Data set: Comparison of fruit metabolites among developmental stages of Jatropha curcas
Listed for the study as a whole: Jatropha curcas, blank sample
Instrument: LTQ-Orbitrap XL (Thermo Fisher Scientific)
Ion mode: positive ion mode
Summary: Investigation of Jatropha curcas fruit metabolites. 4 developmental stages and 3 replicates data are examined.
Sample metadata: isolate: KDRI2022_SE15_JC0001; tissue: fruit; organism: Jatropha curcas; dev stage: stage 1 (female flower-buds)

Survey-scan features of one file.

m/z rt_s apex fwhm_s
231.170 992 1.9e5 10
1213.267 992 1.3e5 10
485.092 992 1.2e5 14
304.187 992 1.0e5 10
280.129 994 1.5e5 10
185.117 994 8.8e4 81
599.161 994 8.7e4 10
256.039 996 8.0e4 10
290.171 996 7.2e4 10
192.581 996 6.0e4 8
178.123 998 3.7e5 9
453.139 998 1.8e5 8
595.144 998 1.4e5 9
376.171 998 1.4e5 8
283.081 998 1.3e5 9
360.705 998 7.1e4 10
190.050 1000 2.0e5 8
294.145 1000 1.2e5 8
301.092 1000 7.9e4 9
899.203 1000 6.3e4 9
246.097 1001 6.5e4 9
172.520 1001 5.8e4 11
190.050 1003 4.4e5 7
278.024 1003 2.9e5 11
439.071 1003 2.4e5 7
415.113 1003 1.9e5 7
338.081 1003 1.7e5 11
230.042 1003 1.7e5 9
319.050 1003 1.6e5 11
162.055 1003 1.5e5 11
164.534 1003 1.5e5 11
296.034 1003 1.4e5 11
413.141 1003 1.4e5 7
646.125 1003 1.1e5 7
805.109 1003 8.5e4 19
227.034 1003 8.3e4 7
1012.163 1003 7.9e4 7
144.021 1003 7.2e4 9
485.077 1003 6.3e4 7
246.016 1003 5.9e4 9
